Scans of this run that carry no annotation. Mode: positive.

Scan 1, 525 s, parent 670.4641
strong (>30%): 670.464
medium (5-30%): 667.523
weak (<5%): 117.090 186.126 325.204 326.211 337.107 365.143 389.257 402.303 447.306 506.348 621.432 667.403 667.457 668.406 668.524

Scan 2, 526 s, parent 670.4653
strong (>30%): 670.465
weak (<5%): 99.081 117.093 157.106 175.143 325.205 337.109 365.146 407.206 447.301 563.378 617.309 621.428 622.433 666.462 667.447 667.519 668.408 668.451 668.521

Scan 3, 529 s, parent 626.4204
strong (>30%): 623.041
medium (5-30%): 541.018 624.042 626.421
weak (<5%): 622.035

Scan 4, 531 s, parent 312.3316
strong (>30%): 105.035 149.062 312.332
medium (5-30%): 88.079
weak (<5%): 150.064

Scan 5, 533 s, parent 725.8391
strong (>30%): 725.840
medium (5-30%): 117.094 186.128 380.260 467.322 505.347 554.388 723.490
weak (<5%): 389.245 409.272 438.292 467.817 563.379 723.413

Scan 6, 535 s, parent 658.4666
strong (>30%): 115.077 655.441 655.940 656.446
medium (5-30%): 117.093 173.115 175.138 185.118 282.282 311.183 329.196 337.111 387.238 445.281 505.339 559.347 561.358 632.445 656.943

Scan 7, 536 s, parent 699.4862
strong (>30%): 699.486
weak (<5%): 117.093 157.118 175.137 331.219 337.112 389.253 447.298 505.338 563.374 697.512

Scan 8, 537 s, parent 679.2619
strong (>30%): 337.109 365.141
medium (5-30%): 117.094 338.115 366.145

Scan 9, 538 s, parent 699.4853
strong (>30%): 699.485
weak (<5%): 87.047 117.095 157.125 175.133 186.124 233.180 313.202 331.212 337.111 349.190 371.247 389.253 447.300 505.341 563.382 621.424 679.476 696.448 697.471

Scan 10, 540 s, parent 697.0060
strong (>30%): 117.091 157.102 175.136 215.145 233.181 273.192 331.214 389.254 447.293 505.337 563.387 621.371 679.476 693.478 693.920 695.458

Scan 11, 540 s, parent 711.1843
strong (>30%): 709.470
medium (5-30%): 108.087 117.093 137.108 157.124 175.137 323.091 337.106 357.264 365.143 366.143 401.293 447.297 707.492
weak (<5%): 87.047 186.129 437.236 563.380 708.500

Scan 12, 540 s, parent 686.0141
strong (>30%): 115.078 117.092 175.134 186.128 313.201 331.215 389.255 447.300 505.344 563.389 621.426 679.463
medium (5-30%): 71.088 87.047 99.082 157.108 233.177 255.164 273.173 332.217 371.245 387.238 390.261 429.291 445.282 448.302 503.319 506.351 564.386 603.413 619.410 622.431 661.463 677.460 680.470 684.417

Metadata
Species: Homo sapiens
MS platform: maXis
Study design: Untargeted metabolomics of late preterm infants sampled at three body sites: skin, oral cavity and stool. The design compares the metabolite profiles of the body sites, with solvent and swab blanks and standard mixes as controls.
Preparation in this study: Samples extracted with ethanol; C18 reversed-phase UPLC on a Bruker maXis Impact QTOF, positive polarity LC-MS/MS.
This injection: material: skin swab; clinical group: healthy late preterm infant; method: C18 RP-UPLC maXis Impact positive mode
